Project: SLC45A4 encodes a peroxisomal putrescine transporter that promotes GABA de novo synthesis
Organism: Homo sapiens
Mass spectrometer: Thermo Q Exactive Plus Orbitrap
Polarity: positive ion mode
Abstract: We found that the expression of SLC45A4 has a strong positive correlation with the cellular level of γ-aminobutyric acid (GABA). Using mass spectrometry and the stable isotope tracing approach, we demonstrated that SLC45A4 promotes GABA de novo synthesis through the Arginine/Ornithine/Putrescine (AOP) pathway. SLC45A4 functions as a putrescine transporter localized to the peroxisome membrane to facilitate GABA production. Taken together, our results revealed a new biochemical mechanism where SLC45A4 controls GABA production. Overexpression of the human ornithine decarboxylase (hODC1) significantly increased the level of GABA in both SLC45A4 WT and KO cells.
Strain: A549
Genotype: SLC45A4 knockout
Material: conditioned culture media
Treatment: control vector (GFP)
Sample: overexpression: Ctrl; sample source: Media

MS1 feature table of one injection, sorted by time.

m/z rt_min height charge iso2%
150.014 7.74 8.7e4 - -
163.983 7.76 5.2e4 - -
225.148 7.76 4.5e4 - -
459.304 7.76 4.0e4 - -
326.217 7.76 3.9e4 - -
160.133 7.77 7.3e4 - -
155.076 7.79 4.2e4 - -
160.062 7.83 4.0e4 - -
217.106 7.83 1.0e5 - -
116.035 7.84 9.6e4 - -
402.117 7.84 3.8e4 - -
134.064 7.87 1.5e5 - -
276.950 7.87 4.7e4 - -
540.330 7.87 4.0e4 - -
217.106 7.91 8.3e4 - -
82.053 7.94 4.4e4 - -
258.110 7.99 2.3e5 1 -
217.106 7.99 9.7e4 - -
280.092 8.00 5.6e4 - -
254.005 8.00 1.6e5 - -
182.978 8.07 2.1e5 - -
204.106 8.07 4.1e4 - -
182.123 8.11 1.1e5 - -
165.097 8.11 4.0e4 - -
269.016 8.12 1.4e5 - -
217.107 8.12 9.5e4 - -
264.060 8.12 6.8e4 - -
208.935 8.12 3.8e4 - -
230.989 8.14 1.2e5 - -
249.050 8.14 1.1e5 - -
232.023 8.14 5.4e4 - -
179.118 8.15 4.0e4 - -
366.139 8.20 4.8e4 - -
296.100 8.20 6.2e4 - -
213.160 8.20 4.0e4 - -
197.968 8.22 5.7e4 - -
247.034 8.23 7.9e4 - -
338.108 8.26 5.3e4 - -
209.173 8.26 4.2e4 - -
496.304 8.26 4.0e4 - -
205.147 8.29 4.1e4 - -
540.330 8.34 6.2e4 - -
177.038 8.36 8.5e4 - -
650.396 8.37 6.0e4 - -
606.871 8.37 4.0e4 - -
430.265 8.37 5.0e4 - -
672.409 8.37 4.1e4 - -
562.845 8.37 3.8e4 - -
266.173 8.37 3.8e4 - -
628.884 8.37 3.8e4 - -
584.356 8.38 6.6e4 - -
694.422 8.38 4.1e4 - -
220.044 8.39 5.9e4 - -
562.343 8.40 8.1e4 - -
606.370 8.40 7.8e4 - -
205.033 8.40 6.8e4 - -
496.304 8.40 4.9e4 - -
178.059 8.42 6.5e4 - -
241.116 8.42 3.8e4 - -
319.039 8.43 7.8e4 - -
115.123 8.43 5.6e4 - -
297.057 8.44 2.0e5 - -
564.359 8.44 4.2e4 - -
119.086 8.44 4.8e4 - -
228.983 8.45 5.5e4 - -
481.317 8.45 4.3e4 - -
217.106 8.49 1.1e5 - -
213.153 8.49 4.7e4 - -
224.128 8.51 1.9e5 - -
185.165 8.51 4.9e4 - -
429.275 8.51 4.2e4 - -
309.217 8.52 4.2e4 - -
158.137 8.53 2.0e5 - -
129.139 8.54 4.5e4 - -
268.176 8.54 3.8e4 - -
261.131 8.54 4.2e4 - -
176.997 8.59 6.3e4 - -
680.442 8.59 4.2e4 - -
280.954 8.59 4.8e4 - -
144.928 8.60 6.8e4 - -
142.948 8.60 3.8e4 - -
217.106 8.65 1.1e5 - -
127.123 8.65 4.1e4 - -
262.982 8.65 7.9e4 - -
119.086 8.66 4.4e4 - -
184.889 8.67 8.0e4 - -
186.995 8.67 7.0e4 - -
168.946 8.68 3.9e4 - -
180.978 8.69 4.9e4 - -
217.107 8.71 9.4e4 - -
152.203 8.72 1.1e5 - -
265.177 8.72 9.2e4 - -
460.276 8.72 5.1e4 - -
172.133 8.72 3.9e4 - -
119.086 8.72 4.2e4 - -
386.239 8.73 4.8e4 - -
259.115 8.74 4.1e4 - -
214.006 8.75 1.9e5 - -
153.077 8.75 7.3e4 - -
227.034 8.75 5.2e4 - -
178.022 8.76 6.8e4 - -
89.048 8.76 4.3e4 - -
114.103 8.77 2.2e5 - -
117.066 8.77 6.4e4 - -
100.051 8.77 5.5e4 - -
181.139 8.77 4.4e4 - -
110.072 8.77 1.8e5 - -
291.950 8.77 1.3e5 - -
253.044 8.77 9.2e4 - -
339.078 8.77 7.0e4 - -
111.017 8.77 6.9e4 - -
140.057 8.77 6.8e4 - -
333.061 8.77 6.2e4 - -
225.072 8.77 5.4e4 - -
180.049 8.77 5.4e4 - -
389.258 8.77 5.1e4 - -
394.087 8.77 5.0e4 - -
227.089 8.77 4.9e4 - -
392.265 8.77 4.1e4 - -
361.059 8.78 1.9e5 - -
313.932 8.78 1.1e5 - -
170.042 8.78 6.3e4 - -
207.998 8.78 5.8e4 - -
206.129 8.78 5.1e4 - -
379.076 8.78 4.7e4 - -
134.118 8.78 4.4e4 - -
355.233 8.78 4.2e4 - -
131.034 8.78 4.1e4 - -
206.078 8.78 4.0e4 - -
111.067 8.78 6.6e4 - -
169.058 8.78 6.5e4 - -
113.054 8.78 3.9e4 - -
171.077 8.79 9.4e4 - -
318.264 8.79 4.6e4 - -
224.018 8.79 4.6e4 - -
184.046 8.79 4.5e4 - -
183.113 8.79 4.2e4 - -
355.043 8.79 4.1e4 - -
85.040 8.79 3.9e4 - -
102.067 8.79 2.2e5 - -
221.140 8.79 1.0e5 - -
383.041 8.79 1.0e5 - -
252.171 8.79 7.2e4 - -
209.078 8.79 5.5e4 - -
268.011 8.79 4.1e4 - -
173.129 8.80 4.8e4 - -
188.092 8.80 4.3e4 - -
158.067 8.80 4.3e4 - -
446.260 8.80 4.0e4 - -
275.110 8.80 3.9e4 - -
94.066 8.80 3.9e4 - -
119.086 8.82 4.5e4 - -
119.086 8.88 4.7e4 - -
203.934 8.91 7.2e4 - -
119.086 8.92 4.4e4 - -
481.317 8.93 4.0e4 - -
370.244 8.93 3.9e4 - -
178.009 8.95 1.5e5 - -
129.139 8.96 4.3e4 - -
217.107 8.97 1.1e5 - -
226.165 8.97 4.5e4 - -
199.991 8.97 4.2e4 - -
119.086 8.99 4.5e4 - -
167.049 9.00 5.5e4 - -
166.052 9.01 4.0e4 - -
241.050 9.03 1.2e5 - -
96.056 9.04 5.3e4 - -
119.086 9.05 4.6e4 - -
355.012 9.07 5.8e4 - -
200.023 9.08 1.8e5 - -
222.005 9.08 1.2e5 - -
317.209 9.11 5.2e4 - -
116.090 9.13 5.0e4 - -
144.928 9.14 6.9e4 - -
182.032 9.14 6.7e4 - -
180.095 9.15 4.7e4 - -
119.086 9.15 4.7e4 - -
247.004 9.15 4.2e4 - -
280.954 9.16 4.6e4 - -
180.978 9.16 4.8e4 - -
119.085 9.22 4.9e4 - -
168.946 9.22 4.0e4 - -
139.012 9.26 4.6e4 - -
160.097 9.28 4.6e4 - -
184.889 9.30 7.7e4 - -
197.090 9.30 6.6e4 - -
119.086 9.30 4.4e4 - -
207.123 9.31 4.0e4 - -
146.092 9.34 5.6e4 - -
179.128 9.34 3.9e4 - -
310.222 9.34 4.0e4 - -
189.073 9.35 1.5e5 - -
584.356 9.35 4.2e4 - -
354.264 9.35 4.0e4 - -
481.317 9.36 5.6e4 - -
182.082 9.36 4.1e4 - -
318.264 9.36 4.0e4 - -
366.139 9.36 5.5e4 - -
342.176 9.36 4.6e4 - -
385.210 9.37 4.3e4 - -
